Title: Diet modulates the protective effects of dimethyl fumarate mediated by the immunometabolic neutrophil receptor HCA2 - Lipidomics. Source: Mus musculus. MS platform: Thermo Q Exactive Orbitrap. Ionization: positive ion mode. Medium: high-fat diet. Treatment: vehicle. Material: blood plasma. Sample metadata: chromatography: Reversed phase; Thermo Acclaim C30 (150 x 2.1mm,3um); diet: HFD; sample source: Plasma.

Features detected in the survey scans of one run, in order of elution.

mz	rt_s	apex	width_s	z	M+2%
405.042	650	2.2e6	12	-	-
2848.077	650	2.1e6	10	-	-
405.293	650	2.1e6	12	-	-
2466.278	650	2.1e6	12	-	-
2445.783	650	2.1e6	12	-	-
2422.762	650	1.7e6	12	-	-
2414.763	650	1.6e6	19	2	-
1640.163	650	1.6e6	16	-	-
2858.072	654	5.1e6	12	-	-
2024.477	654	4.8e6	19	2	-
2858.568	654	3.9e6	12	-	-
2439.769	654	3.1e6	12	2	-
2045.466	654	1.9e6	12	-	-
2456.779	654	1.8e6	12	-	-
2460.765	654	1.7e6	12	-	-
2061.486	654	1.3e6	12	-	-
2046.974	657	8.8e6	12	2	-
1226.888	657	8.0e6	16	2	-
1630.210	657	3.2e6	12	-	-
2053.461	657	1.4e6	12	-	-
2023.975	660	4.5e6	19	-	-
1225.881	660	3.4e6	19	-	-
797.622	660	2.5e6	23	-	-
2405.277	663	9.9e6	15	-	-
1989.973	663	9.8e6	32	-	-
1608.186	663	7.4e6	9	-	-
634.540	663	7.1e6	12	1	-
1999.475	663	6.9e6	32	2	-
748.587	663	5.5e6	9	-	-
599.503	663	3.9e6	12	-	-
1580.199	663	2.5e6	19	-	-
2372.785	666	5.6e6	11	-	-
1996.971	666	1.4e6	20	-	-
2752.585	669	9.2e6	14	-	-
1975.979	669	7.5e6	17	2	-
1571.980	669	7.2e6	14	1	-
1572.409	669	6.4e6	14	1	-
2368.781	669	5.4e6	17	2	-
2361.801	669	5.1e6	11	-	-
2773.070	669	3.6e6	11	1	-
393.043	669	3.4e6	17	2	-
393.293	669	3.3e6	14	-	-
786.015	669	3.1e6	20	-	-
2378.774	669	2.8e6	14	-	-
1984.966	669	2.7e6	17	-	-
1985.468	669	2.6e6	14	-	-
2377.263	669	2.5e6	14	1	-
262.085	669	1.9e6	11	-	-
262.196	669	1.6e6	11	-	-
2366.755	669	1.5e6	20	1	-
269.918	669	1.2e6	14	-	-
263.362	669	8.8e5	11	-	-
1583.184	672	9.1e6	20	2	-
786.720	672	8.5e6	20	-	-
1599.651	672	8.0e6	11	1	-
786.483	672	6.4e6	20	1	-
2773.563	672	5.3e6	20	2	-
2762.066	672	3.7e6	11	2	-
2642.965	672	2.8e6	11	-	-
264.472	672	1.1e6	14	-	-
264.750	672	9.8e5	14	-	-
264.694	672	8.4e5	14	-	-
1190.392	674	7.1e6	23	2	-
786.440	674	3.7e6	11	-	-
1530.138	674	3.7e6	10	-	-
744.553	674	3.6e6	14	-	-
2643.312	674	3.0e6	14	-	-
264.583	674	1.9e6	14	-	-
264.527	674	1.9e6	17	-	-
264.639	674	1.7e6	17	-	-
2372.256	677	6.0e6	9	-	-
2021.968	677	5.0e6	12	-	-
2776.568	677	3.1e6	20	-	-
1968.483	677	2.7e6	17	-	-
2396.757	677	1.2e6	17	-	-
2021.471	680	4.6e6	12	-	-
1585.651	680	3.3e6	9	2	-
1607.678	680	2.7e6	16	-	-
797.591	680	2.7e6	53	2	-
2023.462	680	2.1e6	13	-	-
1560.196	680	1.9e6	14	1	-
2033.962	680	1.6e6	13	-	-
2016.948	680	1.2e6	12	-	-
769.593	680	7.6e5	16	-	-
1576.125	683	5.4e6	13	1	90
1619.178	683	4.9e6	19	-	-
1662.164	683	4.6e6	16	1	61
605.551	683	3.9e6	16	1	-
1235.376	683	3.0e6	16	2	-
790.532	683	2.7e6	13	1	-
1628.169	683	2.1e6	13	2	-
1606.192	683	2.1e6	25	-	-
1213.377	683	2.0e6	16	2	-
684.559	683	1.8e6	13	-	-
1568.166	683	1.8e6	19	1	-
637.554	683	1.6e6	16	1	-
2023.949	683	1.6e6	13	-	-
1600.110	683	1.3e6	16	-	-
882.603	683	1.2e6	13	-	-
1675.157	683	9.4e5	10	-	-
1247.876	683	8.9e5	13	-	-
824.558	686	4.3e6	22	1	-
809.086	686	3.0e6	19	-	-
1269.363	686	1.3e6	13	2	-
1475.105	686	1.2e6	13	-	-
611.541	686	1.1e6	16	-	-
749.509	686	1.0e6	13	-	-
1687.170	686	8.0e5	30	-	-
848.616	690	7.0e6	19	1	17
944.558	690	2.6e6	16	1	-
827.589	690	1.8e6	16	-	-
893.561	690	1.5e6	16	1	-
866.539	690	1.5e6	13	-	-
870.660	693	2.0e6	16	1	-
900.572	693	1.8e6	13	-	-
740.556	693	1.7e6	16	-	-
781.558	693	5.2e5	92	-	-
818.603	696	9.6e6	30	1	-
835.668	696	8.7e6	16	-	-
844.619	696	5.4e6	16	1	27
1530.148	696	4.7e6	16	1	-
745.623	696	3.1e6	16	1	-
1553.133	696	2.7e6	13	-	-
788.518	696	2.1e6	13	-	-
857.649	696	1.7e6	12	-	-
758.606	696	1.2e6	12	-	-
807.573	696	6.5e5	64	-	-
766.537	699	5.7e6	13	1	-
752.560	699	3.4e6	16	1	-
884.615	699	2.1e6	16	1	-
1442.872	699	1.4e6	13	1	-
1226.388	699	1.0e6	27	2	-
834.096	699	9.1e5	19	-	-
1246.407	699	7.6e5	19	-	-
1580.163	702	9.9e6	13	1	57
1644.192	702	8.5e6	20	1	103
1602.142	702	4.0e6	23	1	-
1557.166	702	3.0e6	10	-	-
1610.222	702	2.7e6	13	1	-
1276.408	702	2.4e6	10	2	-
1632.222	702	2.4e6	17	1	67
1251.397	702	2.4e6	17	2	-
837.684	702	1.9e6	23	-	-
1682.209	702	1.8e6	17	1	-
1712.182	702	1.7e6	17	1	72
1668.194	702	1.5e6	19	1	-
1669.697	702	1.4e6	16	1	88
766.573	702	1.3e6	26	1	-
982.687	702	1.2e6	14	1	-
1310.900	702	1.2e6	14	-	-
1579.148	702	1.1e6	13	-	-
1286.900	702	1.0e6	14	-	-
848.105	702	1.0e6	16	-	-
1686.165	702	9.4e5	30	-	-
1285.387	702	7.3e5	14	-	-
2075.490	702	7.1e5	14	-	-
940.602	702	6.5e5	25	-	-
1691.184	702	5.8e5	16	-	-
823.102	702	5.5e5	13	-	-
796.584	706	4.4e6	26	-	-
1599.214	706	4.1e6	17	1	19
874.572	706	3.0e6	19	1	-
1264.403	706	2.7e6	17	2	-
1684.220	706	2.0e6	16	-	-
1658.708	706	1.9e6	14	-	-
1588.160	706	1.7e6	16	1	60
1738.197	706	1.7e6	16	1	58
1682.714	706	1.6e6	14	2	-
813.557	706	1.5e6	14	-	-
1298.900	706	1.5e6	14	-	-
1239.394	706	1.5e6	19	2	-
1635.152	706	1.4e6	17	1	109
1762.198	706	1.3e6	14	1	72
859.099	706	1.3e6	17	-	-
1654.209	706	1.2e6	16	1	-
1608.216	706	1.1e6	26	-	-
1645.697	706	1.1e6	17	1	-
1586.216	706	1.0e6	14	-	-
1657.701	706	9.7e5	16	-	-
1704.697	706	9.6e5	14	-	-
1615.181	706	9.0e5	11	1	64
1639.180	706	8.1e5	17	-	-
1688.174	706	8.0e5	22	1	-
864.573	706	7.4e5	31	-	-
1273.390	706	7.1e5	19	2	-
1287.397	706	7.0e5	14	-	-
813.723	706	5.4e5	19	-	-
1320.889	706	4.6e5	22	-	-
797.655	709	5.6e6	13	1	20
1612.158	709	2.4e6	16	-	-
812.697	709	2.2e6	22	1	-
798.542	709	1.9e6	13	1	-
842.602	709	1.5e6	22	1	-
850.571	709	1.5e6	22	-	-
812.681	709	1.5e6	19	-	-
994.572	709	1.3e6	25	1	-
635.540	709	1.2e6	13	-	-
847.097	709	1.1e6	17	-	-
943.575	709	1.1e6	23	-	-
916.557	709	6.4e5	25	1	-
